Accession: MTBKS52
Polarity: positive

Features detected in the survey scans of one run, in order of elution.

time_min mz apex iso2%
12.24 137.962 1.6e1 -
12.24 141.959 6.4e1 -
12.25 522.349 6.3e1 -
12.25 154.966 2.0e1 -
12.25 130.967 1.9e1 -
12.25 142.990 1.9e1 -
12.25 372.266 7.8e0 -
12.25 114.013 7.1e0 -
12.26 115.962 2.5e1 -
12.26 313.896 8.1e0 -
12.27 184.986 4.1e1 -
12.27 145.954 1.8e1 -
12.27 156.988 8.1e0 -
12.28 143.069 9.1e0 -
12.29 110.517 7.1e0 -
12.30 522.358 4.1e1 -
12.31 143.959 3.8e1 -
12.31 140.995 3.1e1 -
12.32 182.961 3.3e1 -
12.33 138.975 1.4e1 -
12.33 523.353 1.3e1 -
12.33 236.959 7.1e0 -
12.35 117.961 1.3e1 -
12.36 145.951 2.4e1 -
12.36 156.982 1.4e1 -
12.37 101.504 1.3e1 -
12.38 157.079 1.9e1 -
12.38 125.966 1.6e1 -
12.40 139.986 5.6e1 -
12.40 102.032 1.0e1 -
12.40 149.960 8.1e0 -
12.41 141.961 5.7e1 -
12.41 327.242 1.2e1 -
12.41 126.966 9.1e0 -
12.41 100.012 1.6e1 -
12.42 101.069 1.6e1 -
12.43 111.518 3.8e1 -
12.43 130.962 1.3e1 -
12.43 101.005 8.1e0 -
12.44 186.964 3.2e1 -
12.44 169.978 8.1e0 -
12.45 142.982 1.6e1 -
12.46 117.961 1.4e1 -
12.46 165.983 2.4e1 -
12.46 140.947 1.7e1 -
12.46 157.997 8.7e0 -
12.47 130.967 1.5e1 -
12.48 184.983 4.6e1 -
12.48 112.960 1.0e1 -
12.48 124.957 9.1e0 -
12.49 147.958 1.1e1 -
12.50 158.961 5.4e1 -
12.51 243.878 2.3e1 -
12.51 137.958 1.5e1 -
12.51 108.961 8.1e0 -
12.52 112.516 2.5e1 -
12.52 143.955 4.3e1 -
12.52 158.005 7.9e0 -
12.53 182.964 3.8e1 -
12.53 138.972 1.5e1 -
12.54 183.962 9.1e0 -
12.56 114.967 9.1e0 -
12.57 111.521 3.2e1 -
12.57 140.956 1.8e1 -
12.57 561.400 1.0e1 -
12.58 301.140 5.1e1 -
12.58 128.948 2.1e1 -
12.58 429.307 1.2e1 -
12.58 169.979 9.1e0 -
12.59 243.884 2.3e1 -
12.60 142.985 1.3e1 -
12.60 101.503 1.1e1 -
12.61 140.948 1.8e1 -
12.61 517.372 1.5e1 -
12.61 137.963 1.4e1 -
12.62 110.521 8.1e0 -
12.63 113.013 2.4e1 -
12.63 101.069 2.0e1 -
12.63 124.952 1.0e1 -
12.63 143.065 9.1e0 -
12.63 138.983 1.1e1 -
12.64 223.988 2.2e1 -
12.64 126.966 8.1e0 -
12.65 495.398 7.5e0 -
12.67 140.989 3.9e1 -
12.68 101.006 1.1e1 -
12.68 112.961 1.1e1 -
12.68 158.003 9.1e0 -
12.70 117.963 1.4e1 -
12.71 114.014 7.1e0 -
12.72 110.016 3.5e1 -
12.72 115.961 3.4e1 -
12.72 473.337 3.1e1 -
12.72 154.969 2.4e1 -
12.72 157.083 2.0e1 -
12.73 142.981 1.3e1 -
12.74 143.069 1.3e1 -
12.74 100.955 8.5e0 -
12.74 113.961 3.7e1 -
12.75 125.970 1.6e1 -
12.75 183.961 8.1e0 -
12.76 141.985 2.2e1 -
12.76 100.011 1.3e1 -
12.77 156.991 1.5e1 -
12.77 108.955 9.1e0 -
12.78 184.985 4.5e1 -
12.78 110.018 2.6e1 -
12.79 223.989 2.2e1 -
12.79 183.954 8.1e0 -
12.79 102.506 1.1e1 -
12.81 155.965 1.1e1 -
12.81 101.507 1.1e1 -
12.81 149.019 8.1e0 -
12.83 137.960 1.6e1 -
12.84 142.988 1.8e1 -
12.85 114.011 9.1e0 -
12.85 337.276 3.9e1 -
12.85 241.880 2.9e1 -
12.85 138.974 2.0e1 -
12.85 137.965 1.3e1 -
12.85 153.975 1.1e1 -
12.87 143.955 4.4e1 -
12.88 143.959 4.8e1 -
12.88 182.963 3.4e1 -
12.88 243.887 2.4e1 -
12.88 128.949 2.0e1 -
12.88 140.955 1.6e1 -
12.90 241.887 2.4e1 -
12.90 157.086 1.7e1 -
12.90 100.008 1.9e1 -
12.90 130.968 1.2e1 -
12.92 110.016 3.1e1 -
12.92 115.964 2.9e1 -
12.93 531.274 1.6e1 -
12.94 531.261 1.6e1 -
12.94 509.289 1.0e1 -
12.95 117.956 1.2e1 -
12.95 113.964 3.4e1 -
12.95 143.072 1.2e1 -
12.96 101.006 1.2e1 -
12.97 337.271 2.5e1 -
12.97 137.961 1.4e1 -
12.97 100.956 1.0e1 -
12.98 154.965 2.0e1 -
12.98 178.991 1.0e1 -
12.99 113.012 2.8e1 -
13.00 111.516 4.2e1 -
13.00 100.009 1.7e1 -
13.01 138.974 1.4e1 -
13.02 143.956 5.2e1 -
13.02 128.953 1.9e1 -
13.02 711.487 1.3e1 -
13.03 115.965 3.2e1 -
13.03 341.263 2.7e1 -
13.04 156.985 8.0e0 -
13.05 113.962 3.8e1 -
13.05 385.295 2.5e1 -
13.05 179.000 9.5e0 -
13.05 112.957 7.1e0 -
13.06 429.310 1.3e1 -
13.06 101.005 1.0e1 -
13.06 243.881 3.7e1 -
13.06 114.013 1.0e1 -
13.07 117.958 1.8e1 -
13.08 141.959 6.1e1 -
13.09 140.993 3.9e1 -
13.09 341.255 3.1e1 -
13.09 223.982 2.5e1 -
13.11 113.014 2.9e1 -
13.11 165.985 2.3e1 -
13.12 108.963 1.0e1 -
13.12 182.961 5.3e1 -
13.12 125.965 1.4e1 -
13.12 550.562 1.0e1 -
13.13 154.969 2.9e1 -
13.13 128.950 1.5e1 -
13.15 113.011 2.8e1 -
13.15 111.978 9.5e0 -
13.16 127.967 8.1e0 -
13.18 141.957 4.0e1 -
13.18 201.976 9.0e0 -
13.18 145.950 3.0e1 -
13.18 157.081 1.9e1 -
13.18 340.356 1.8e1 -
13.18 531.385 1.7e1 -
13.18 124.956 1.0e1 -
13.19 243.880 3.1e1 -
13.19 223.987 2.8e1 -
13.19 113.015 2.3e1 -
13.19 100.009 2.0e1 -
13.20 571.473 1.3e1 -
13.21 284.897 1.6e1 -
13.23 186.973 3.7e1 -
13.23 223.981 2.7e1 -
13.24 110.018 2.6e1 -
13.24 113.012 2.5e1 -
13.25 182.963 4.3e1 -
13.26 178.982 1.0e1 -
13.27 143.956 5.4e1 -
13.27 126.966 1.0e1 -
